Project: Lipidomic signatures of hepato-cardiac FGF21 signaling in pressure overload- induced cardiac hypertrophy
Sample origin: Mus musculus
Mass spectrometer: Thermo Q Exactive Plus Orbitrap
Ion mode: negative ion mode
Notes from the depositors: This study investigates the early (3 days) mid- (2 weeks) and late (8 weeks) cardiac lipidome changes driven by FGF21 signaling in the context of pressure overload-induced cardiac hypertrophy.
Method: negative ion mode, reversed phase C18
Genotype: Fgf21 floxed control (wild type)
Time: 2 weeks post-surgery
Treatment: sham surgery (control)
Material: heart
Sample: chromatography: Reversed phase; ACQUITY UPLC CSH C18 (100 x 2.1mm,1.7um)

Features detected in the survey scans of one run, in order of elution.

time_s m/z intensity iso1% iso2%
849 559.0218 6.4e4 - -
850 874.6320 2.1e5 74 -
850 363.0096 8.2e4 - -
850 245.0041 6.6e4 - -
851 1026.7547 3.9e5 63 22
851 421.0124 7.6e4 - -
851 190.9929 6.6e4 - -
852 844.6897 3.5e5 - -
852 340.8600 6.5e4 - -
853 206.9417 1.2e5 - -
853 433.0486 6.4e4 - -
853 771.6396 2.3e5 61 -
853 218.9881 1.3e5 - -
853 624.5943 8.1e4 - -
854 1007.7335 2.8e5 - -
854 938.6871 2.4e5 60 -
854 882.7056 1.8e5 78 -
854 194.9879 9.5e4 - -
854 1033.7489 7.7e4 - -
854 326.9887 7.3e4 - -
854 505.0117 7.3e4 - -
854 395.0155 7.0e4 - -
855 804.6038 2.6e5 53 -
855 646.6169 2.1e5 - -
855 812.6085 1.4e5 - -
855 813.6117 1.3e5 - -
855 383.0156 1.2e5 - -
855 298.9964 8.9e4 - -
855 339.0090 8.5e4 - -
855 435.0080 7.7e4 - -
855 220.9838 7.3e4 - -
855 679.0594 7.1e4 - -
855 194.9234 7.0e4 - -
855 244.9853 6.9e4 - -
855 581.0243 6.7e4 - -
855 174.9978 6.6e4 - -
856 159.9775 2.7e5 - -
856 291.0076 1.8e5 - -
856 250.9949 1.7e5 - -
856 784.6233 1.2e5 78 -
856 419.0331 1.2e5 - -
856 192.9885 1.1e5 - -
856 160.9784 8.0e4 - -
856 277.0108 7.8e4 - -
856 180.9908 7.1e4 - -
856 385.0114 6.9e4 - -
857 826.6347 3.0e5 54 -
857 620.6012 2.9e5 50 -
857 913.6093 2.5e5 67 -
857 810.6818 2.3e5 65 -
857 959.6141 1.6e5 77 -
857 958.6147 1.3e5 - -
857 720.5255 1.2e5 - -
857 928.6199 1.2e5 - -
857 676.6253 1.2e5 - -
857 300.9921 9.5e4 - -
857 621.5938 9.4e4 - -
857 204.9886 9.2e4 - -
857 245.0037 8.6e4 - -
857 525.0188 8.2e4 - -
857 403.0020 6.5e4 - -
857 778.5884 2.3e5 - -
857 650.6099 2.0e5 - -
857 968.6728 2.0e5 66 -
857 912.6099 1.9e5 - -
857 910.6099 1.1e5 - -
857 409.0312 7.9e4 - -
857 224.9952 7.6e4 - -
857 348.9934 7.0e4 - -
857 280.9858 6.9e4 - -
857 349.0299 6.8e4 - -
857 370.9956 6.7e4 - -
857 431.0163 6.4e4 - -
858 220.8868 3.9e5 - -
858 222.8839 2.4e5 - -
858 696.6155 1.7e5 59 -
858 206.9720 1.0e5 - -
858 515.0152 7.1e4 - -
858 336.9936 6.8e4 - -
858 347.0141 6.6e4 - -
858 976.7386 6.5e4 - -
859 832.6122 1.5e5 59 -
859 200.9393 9.2e4 - -
859 212.9974 8.3e4 - -
859 1057.7494 1.7e5 74 32
861 891.6908 2.6e5 45 -
861 828.6943 1.8e5 - -
861 760.6085 1.8e5 - -
861 864.6718 1.7e5 65 -
861 931.6199 1.0e5 59 -
862 804.6048 1.2e5 - -
862 1084.7749 8.7e4 74 -
862 684.5884 8.4e4 - -
862 942.6875 7.5e4 - -
862 321.0183 7.9e4 - -
862 403.0219 6.7e4 - -
863 975.6875 6.4e4 - -
864 984.7447 2.5e5 73 -
864 724.5392 7.7e4 50 -
865 826.6354 3.0e5 50 -
865 1000.6785 2.0e5 69 -
865 1011.7636 1.3e5 - -
865 857.6765 1.1e5 49 -
865 876.6704 7.9e4 - -
866 199.8503 2.6e5 - -
866 226.9088 1.0e5 - -
866 213.9104 9.0e4 - -
866 173.8813 7.6e4 - -
866 987.6861 7.6e4 - -
866 332.8275 6.8e4 - -
866 242.9058 6.7e4 - -
867 711.6273 2.9e5 - -
867 256.9065 2.8e5 - -
867 340.9410 2.7e5 23 -
867 219.8748 1.9e5 - -
867 314.8662 1.7e5 - -
867 217.9005 1.4e5 - -
867 260.8992 1.2e5 - -
867 199.8638 1.1e5 - -
867 202.8584 7.9e4 - -
867 227.9067 7.4e4 - -
867 197.9625 7.1e4 - -
867 244.9532 6.9e4 - -
867 183.9163 6.7e4 - -
868 157.8998 9.3e4 - -
868 1060.7756 8.2e4 81 -
868 294.9507 6.9e4 - -
868 222.8403 6.4e4 - -
869 848.6766 2.0e5 64 -
869 685.6114 1.7e5 - -
869 926.6937 9.1e4 - -
869 902.6875 1.5e5 70 -
870 341.8850 9.6e4 - -
870 259.9043 6.4e4 - -
870 198.9036 1.1e5 - -
871 1036.7747 1.3e5 78 -
871 820.6146 1.2e5 - -
872 729.6376 1.4e5 - -
873 195.8544 1.1e5 - -
873 810.6399 9.6e4 - -
873 960.7444 7.3e4 - -
873 858.6805 6.9e4 - -
873 852.6483 6.8e4 - -
874 784.6239 2.7e5 54 -
874 814.6344 2.0e5 52 -
874 758.6080 1.8e5 46 -
874 734.5410 1.6e5 - -
874 748.6079 1.4e5 - -
874 792.6033 1.3e5 - -
874 984.6831 1.0e5 55 -
874 634.6088 1.0e5 - -
874 262.9954 6.8e4 - -
874 710.6313 3.8e5 - -
874 216.8799 2.6e5 - -
874 171.8843 2.4e5 - -
874 824.6090 1.3e5 - -
874 287.9041 1.1e5 - -
874 986.7600 9.7e4 64 -
874 185.9103 7.1e4 - -
874 218.8753 6.5e4 - -
875 668.6213 3.7e5 - -
875 215.8454 3.5e5 - -
875 165.8362 2.9e5 - -
875 170.8321 2.7e5 - -
875 153.8674 1.9e5 - -
875 342.8559 1.7e5 - -
875 341.8581 1.7e5 - -
875 172.8292 1.5e5 - -
875 168.8352 1.4e5 - -
875 197.8515 1.2e5 - -
875 167.8333 1.2e5 - -
875 874.6922 1.2e5 - -
875 638.5933 1.2e5 - -
875 183.9257 1.2e5 - -
875 209.8221 9.6e4 - -
875 340.8602 9.6e4 - -
875 228.7963 9.2e4 - -
875 717.7145 9.1e4 - -
875 194.8525 8.7e4 - -
875 343.8536 7.9e4 - -
875 174.8279 7.7e4 - -
875 177.9484 7.5e4 - -
875 244.9532 7.2e4 - -
875 156.8971 6.7e4 - -
875 189.8605 6.5e4 - -
877 199.8504 3.4e5 - -
877 163.8392 2.9e5 - -
877 277.8750 2.7e5 25 35
877 301.9560 2.2e5 21 -
877 221.8293 1.3e5 - -
877 155.8645 1.2e5 - -
877 220.8325 1.2e5 - -
877 307.9046 9.5e4 - -
877 216.8456 8.7e4 - -
877 212.9971 6.7e4 - -
877 243.9135 6.5e4 - -
877 1035.7652 1.0e5 - -
878 401.8815 3.1e5 32 -
878 706.6371 2.8e5 - -
878 283.7819 8.4e4 - -
